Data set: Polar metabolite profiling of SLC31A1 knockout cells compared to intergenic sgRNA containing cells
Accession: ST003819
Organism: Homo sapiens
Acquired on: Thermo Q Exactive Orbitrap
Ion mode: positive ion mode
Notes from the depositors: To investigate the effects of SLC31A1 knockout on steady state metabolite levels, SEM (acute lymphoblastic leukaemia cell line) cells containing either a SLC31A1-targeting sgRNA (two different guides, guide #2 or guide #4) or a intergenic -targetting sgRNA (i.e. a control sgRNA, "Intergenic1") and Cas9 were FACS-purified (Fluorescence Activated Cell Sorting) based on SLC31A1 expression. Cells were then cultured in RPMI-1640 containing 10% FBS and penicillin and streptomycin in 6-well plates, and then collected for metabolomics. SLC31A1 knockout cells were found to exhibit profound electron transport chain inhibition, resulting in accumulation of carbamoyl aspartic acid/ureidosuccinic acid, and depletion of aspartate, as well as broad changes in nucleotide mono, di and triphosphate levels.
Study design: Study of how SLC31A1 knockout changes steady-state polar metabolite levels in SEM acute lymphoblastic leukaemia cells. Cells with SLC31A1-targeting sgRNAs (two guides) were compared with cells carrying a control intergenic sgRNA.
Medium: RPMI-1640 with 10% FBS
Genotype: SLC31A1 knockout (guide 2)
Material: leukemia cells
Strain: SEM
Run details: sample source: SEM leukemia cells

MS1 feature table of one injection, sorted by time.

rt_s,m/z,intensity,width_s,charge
201,199.060,1.0e5,31,-
203,301.136,3.2e5,20,-
203,142.050,1.8e5,42,-
203,943.821,1.5e5,16,-
204,563.985,1.8e5,26,-
205,170.045,6.3e5,17,-
205,327.047,2.9e5,14,-
205,457.200,2.1e5,37,-
205,289.085,1.6e5,9,-
205,193.061,1.6e5,20,-
205,217.104,1.3e5,14,-
206,381.020,4.8e5,31,-
206,313.175,4.0e5,131,-
206,942.819,3.9e5,17,-
206,631.027,3.4e5,21,1
206,272.060,2.9e5,8,-
206,211.140,2.8e5,25,-
206,240.086,2.8e5,15,-
206,139.087,2.6e5,13,-
206,121.076,1.7e5,17,-
206,579.981,1.4e5,20,-
206,166.050,1.1e5,88,-
206,272.110,1.1e5,20,-
206,485.903,1.0e5,28,-
207,204.123,4.4e5,23,-
207,233.092,3.2e5,19,-
207,944.816,1.7e5,16,-
207,72.044,1.5e5,13,-
207,139.073,1.1e5,13,-
208,242.284,3.3e5,50,-
208,152.034,1.1e5,43,-
208,937.864,1.1e5,16,-
210,85.076,9.3e5,6,-
210,101.071,5.6e5,14,-
210,134.081,2.1e5,10,-
210,201.087,2.1e5,51,-
210,207.074,1.4e5,10,-
211,484.900,5.5e5,31,-
211,149.071,5.5e5,12,-
211,169.061,2.0e5,22,-
211,445.201,1.9e5,17,-
211,114.055,1.7e5,14,-
211,926.821,1.7e5,15,1
211,472.915,1.4e5,22,-
211,222.097,9.6e4,13,-
212,230.066,2.2e5,21,-
212,272.076,1.4e5,14,-
213,477.914,1.2e5,22,-
213,97.652,1.1e5,7,-
213,393.065,9.8e4,17,-
214,662.019,4.4e5,27,1
214,154.086,2.9e5,101,-
214,481.940,2.0e5,50,-
214,109.076,1.4e5,15,-
214,242.113,1.3e5,27,-
214,175.054,1.0e5,9,-
214,256.165,9.6e4,81,-
215,467.909,1.1e6,30,-
215,127.050,9.9e5,8,-
215,248.103,2.0e5,17,-
215,150.066,1.6e5,12,-
215,109.040,1.3e5,10,-
216,278.145,1.3e5,17,-
216,124.076,9.6e4,40,-
218,95.060,9.5e5,13,-
218,99.055,7.1e5,5,-
218,380.012,1.4e5,18,-
218,377.145,1.3e5,16,-
218,900.856,1.3e5,21,-
218,227.055,1.1e5,20,-
218,234.185,1.0e5,86,-
219,134.060,3.4e5,13,-
219,188.063,2.9e5,17,-
219,121.039,1.6e5,18,-
219,549.013,1.3e5,23,-
219,315.070,1.3e5,31,-
219,550.006,1.1e5,14,-
220,446.220,2.5e5,9,-
220,251.082,1.9e5,18,-
220,199.080,1.4e5,14,-
220,256.081,1.2e5,21,-
220,353.116,1.0e5,41,-
220,555.926,9.8e4,29,-
220,382.023,9.7e4,25,-
221,85.076,6.2e5,6,-
221,145.072,3.9e5,13,-
222,126.055,7.5e5,39,1
222,894.849,4.8e5,25,-
222,116.070,2.9e5,29,-
222,290.269,1.5e5,115,-
222,373.168,1.2e5,50,-
222,188.128,1.1e5,23,-
222,175.090,1.0e5,47,-
222,283.165,9.7e4,122,-
223,150.112,9.1e5,15,1
223,226.074,2.4e5,14,-
223,131.034,1.9e5,16,-
223,524.958,1.3e5,33,-
223,157.061,9.6e4,16,-
223,446.938,9.4e4,16,-
225,905.892,9.4e5,28,1
225,81.045,7.0e5,14,-
225,896.846,2.3e5,24,-
225,97.652,1.9e5,18,-
225,132.102,1.5e5,16,-
225,132.065,1.2e5,71,-
225,97.100,1.1e5,22,-
225,200.164,9.7e4,13,-
226,125.071,1.1e6,8,-
226,216.086,5.2e5,15,-
226,445.727,4.3e5,10,1
226,235.007,2.0e5,9,-
226,124.039,1.1e5,26,-
226,470.898,1.0e5,21,-
227,876.919,8.0e5,22,1
227,182.066,4.9e5,13,-
227,141.066,4.5e5,15,-
227,174.076,4.4e5,16,-
227,442.912,3.5e5,39,-
227,164.055,3.2e5,11,-
227,459.993,3.0e5,30,-
227,212.104,1.2e5,13,-
228,548.009,5.0e5,31,-
228,385.168,3.9e5,22,1
228,491.960,2.3e5,29,-
228,895.851,2.1e5,26,-
228,545.993,1.8e5,29,-
228,116.034,1.3e5,8,-
228,182.081,1.2e5,57,-
228,256.165,1.2e5,18,-
229,150.055,6.6e5,17,-
229,85.076,6.0e5,6,-
229,523.956,5.5e5,32,-
229,907.889,3.9e5,25,1
229,97.102,3.1e5,24,-
229,422.976,2.9e5,41,-
229,445.736,2.8e5,7,-
229,601.052,2.2e5,30,-
229,454.924,1.7e5,23,-
229,90.091,1.4e5,103,-
229,202.071,1.3e5,60,-
229,180.983,1.1e5,25,-
230,140.107,7.8e5,23,-
230,446.229,4.8e5,16,-
230,238.071,2.8e5,15,-
230,212.955,1.8e5,39,-
230,97.213,1.2e5,20,-
230,516.019,1.1e5,20,-
230,251.047,1.1e5,39,-
231,331.147,4.4e5,17,-
231,474.009,4.1e5,20,-
231,446.027,4.0e5,36,-
231,231.097,3.2e5,18,-
231,568.051,1.4e5,17,-
231,525.953,1.3e5,21,-
233,294.054,4.9e5,90,-
233,365.206,2.7e5,140,-
233,213.123,1.3e5,57,-
233,249.184,1.1e5,15,-
234,162.076,8.6e5,13,-
234,150.076,4.7e5,30,-
234,600.060,3.8e5,29,-
234,385.049,2.5e5,20,1
234,212.055,2.0e5,30,-
234,125.090,1.8e5,7,-
234,229.118,1.1e5,16,-
234,158.045,1.0e5,21,-
234,367.995,9.6e4,17,-
234,136.076,9.5e4,11,-
235,446.018,6.0e5,40,-
235,214.071,3.5e5,39,-
235,119.081,1.2e5,10,-
235,166.071,1.1e5,56,-
236,446.003,9.5e5,17,1
236,98.071,5.9e5,5,-
236,103.086,5.2e5,6,-
236,229.104,1.7e5,20,-
236,245.065,1.7e5,15,-
236,191.067,1.6e5,15,-
236,369.002,1.1e5,28,-
237,214.091,9.2e5,149,1
237,445.870,1.9e5,6,-
237,446.074,1.4e5,31,-
238,428.951,7.1e5,45,1
238,153.066,4.5e5,14,-
238,143.154,2.5e5,26,-
238,228.086,2.0e5,25,-
238,175.082,1.7e5,11,-
238,445.908,1.3e5,14,-
239,846.903,5.8e5,16,1
239,215.055,2.8e5,16,-
239,217.082,2.4e5,24,-
239,232.118,1.1e5,38,-
239,212.128,9.5e4,29,-
241,446.220,4.5e5,17,-
241,197.128,1.7e5,13,-
241,197.056,1.1e5,11,-
242,445.720,4.3e5,6,-
242,215.102,4.2e5,18,-
242,449.980,3.9e5,44,-
242,213.087,3.4e5,23,-
242,111.493,3.4e5,49,-
242,111.743,9.7e4,40,-
243,445.733,4.3e5,9,-
243,445.926,3.3e5,40,-
243,154.044,3.1e5,160,-
243,450.973,2.2e5,37,-
243,335.105,2.0e5,28,-
243,195.076,1.0e5,56,-
243,246.097,9.7e4,20,-
244,430.947,1.5e5,32,-
245,469.202,2.5e5,21,-
245,158.190,1.6e5,20,-
246,336.023,5.5e5,31,-
246,192.131,1.2e5,54,-
246,228.093,1.2e5,23,-
248,203.055,2.1e5,17,-
248,420.332,1.2e5,114,-
248,167.045,9.9e4,24,-
249,218.082,1.7e5,15,-
249,74.060,1.7e5,34,-
249,181.090,1.5e5,30,-
250,447.006,1.4e5,6,-
250,272.076,1.4e5,14,-
250,241.028,1.2e5,12,-
250,137.046,1.0e5,13,-
251,446.228,3.8e5,16,1
251,158.100,1.7e5,21,-
251,185.044,1.0e5,25,-
252,173.044,4.9e5,14,-
252,113.023,1.7e5,17,-
252,237.039,1.7e5,15,-
252,199.071,1.3e5,36,-
253,230.066,3.5e5,31,-
253,155.034,1.8e5,16,-
253,161.038,1.2e5,10,-
253,219.076,1.2e5,28,-
254,139.050,3.9e5,31,-
254,217.104,3.8e5,16,-
254,143.027,2.7e5,11,-
256,90.108,1.6e5,11,-
256,162.055,1.0e5,13,-
257,202.108,1.1e6,6,-
257,191.093,1.1e6,9,-
257,127.086,1.1e6,6,-
257,145.097,1.1e6,6,-
257,220.119,1.1e6,5,-
257,126.102,1.0e6,11,-
257,95.060,1.0e6,5,-
257,166.097,1.0e6,5,-
257,125.082,1.0e6,6,-
257,138.066,9.5e5,5,-
257,164.082,9.5e5,7,-
257,117.066,9.2e5,10,-
257,207.124,8.8e5,5,-
257,149.082,8.4e5,10,-
257,195.087,8.2e5,6,-
257,165.113,8.1e5,5,-
257,216.124,7.5e5,8,-
257,188.092,7.4e5,5,-
257,176.092,7.3e5,5,-
257,148.087,6.8e5,7,-
257,139.086,6.4e5,5,-
257,182.092,5.7e5,10,-
257,155.081,5.6e5,21,-
257,114.066,5.5e5,8,-
257,234.134,5.4e5,6,-
257,141.066,5.4e5,5,-
257,111.055,5.1e5,5,-
257,172.108,4.9e5,10,-
257,204.087,3.9e5,5,-
257,114.055,3.6e5,9,-
257,129.066,3.2e5,5,-
257,157.072,3.0e5,6,-
257,203.103,2.9e5,5,-
257,153.102,2.8e5,6,-
257,127.050,2.7e5,6,-
257,289.139,2.6e5,3,-
257,200.092,2.6e5,14,-
257,234.098,2.3e5,7,-
257,169.097,2.3e5,8,-
257,123.055,2.3e5,6,-
257,227.103,2.3e5,5,-
257,159.076,1.6e5,10,-
257,226.108,1.5e5,9,-
257,100.039,1.4e5,11,-
257,183.076,1.3e5,13,-
257,239.148,1.3e5,26,-
257,130.050,1.2e5,29,-
257,120.055,1.2e5,17,-
260,89.996,7.2e5,14,-
261,144.065,1.8e5,15,-
261,810.595,9.8e4,23,-
264,144.078,2.4e5,15,-
265,413.783,2.7e5,8,-
265,337.031,2.6e5,10,-
265,319.020,1.6e5,14,-
265,481.048,1.5e5,21,-
265,197.092,1.0e5,10,-
265,207.029,9.7e4,22,-
266,89.996,8.8e5,8,-
266,137.082,4.8e5,6,-
266,140.082,4.3e5,6,-
266,151.098,2.8e5,10,-
266,187.071,2.1e5,14,-
266,139.098,1.6e5,9,-
267,414.028,5.1e5,21,-
267,413.788,1.9e5,10,-
268,157.061,5.2e5,17,1
268,178.050,1.9e5,20,-
269,137.023,2.2e5,31,-
269,492.985,1.7e5,56,-
271,457.200,3.3e5,23,-
271,260.076,3.0e5,33,-
271,200.055,1.7e5,32,-
271,247.115,1.2e5,15,-
271,664.457,9.6e4,21,-
272,173.092,3.2e5,15,-
273,225.039,8.8e5,28,1
273,218.138,2.5e5,14,-
274,197.044,2.5e5,31,-
275,89.996,1.1e6,9,-
275,139.039,1.1e5,17,-
277,151.098,9.8e5,5,-
277,136.087,8.9e5,5,-
277,154.097,8.4e5,3,-
277,163.098,6.9e5,6,-
277,179.093,6.1e5,5,-
277,217.119,5.8e5,10,-
277,194.104,5.4e5,8,-
277,175.098,5.2e5,10,-
277,167.093,5.1e5,6,-
277,193.108,5.0e5,7,-
277,202.107,4.8e5,41,-
277,149.082,4.8e5,7,-
277,126.066,4.6e5,5,-
277,155.093,4.6e5,9,-
277,208.119,4.6e5,7,-
277,138.103,4.6e5,6,-
277,181.108,4.3e5,12,-
277,125.082,4.1e5,6,-
277,148.087,3.6e5,7,-
277,206.103,3.6e5,7,-
277,188.093,3.5e5,5,-
277,165.113,3.4e5,7,-
277,138.066,3.3e5,7,-
277,232.119,3.3e5,9,-
277,205.108,3.3e5,9,-
277,207.124,3.3e5,5,-
277,166.097,3.2e5,5,-
277,191.093,3.2e5,7,-
277,165.077,3.2e5,8,-
277,164.082,3.1e5,9,-
277,173.082,3.0e5,10,-
277,152.082,3.0e5,7,-
277,150.103,3.0e5,6,-
277,176.093,2.8e5,5,-
277,218.103,2.8e5,9,-
277,122.071,2.8e5,6,-
277,134.071,2.8e5,7,-
277,156.077,2.7e5,7,-
277,195.088,2.6e5,8,-
277,187.098,2.6e5,10,-
277,245.114,2.2e5,13,-
277,189.113,2.2e5,8,-
277,183.124,2.0e5,10,-
277,222.135,2.0e5,10,-
277,182.092,1.9e5,10,-
277,170.092,1.9e5,9,-
277,216.124,1.9e5,9,-
277,221.115,1.9e5,7,-
277,142.097,1.8e5,10,-
277,127.086,1.8e5,9,-
277,413.952,1.7e5,13,-
277,168.011,1.7e5,22,-
277,118.082,1.6e5,9,-
277,230.103,1.5e5,9,-
277,150.065,1.5e5,8,-
277,244.119,1.5e5,7,-
277,168.077,1.4e5,15,-
277,120.055,1.3e5,9,-
277,234.098,1.3e5,8,-
277,184.073,1.3e5,18,-
277,246.097,1.2e5,22,-
277,231.124,9.5e4,9,-
277,398.975,9.4e4,18,-
279,111.055,7.0e5,13,1
279,101.071,3.1e5,6,-
279,145.097,1.5e5,10,-
279,184.006,1.4e5,14,-
280,125.071,9.5e5,9,-
280,115.069,2.7e5,13,-
280,128.034,1.9e5,14,-
281,112.087,9.4e5,7,-
281,97.076,9.1e5,6,-
281,98.071,6.0e5,6,-
281,102.066,4.0e5,8,-
281,110.071,2.8e5,10,-
281,113.071,2.1e5,10,-
281,85.076,1.9e5,6,-
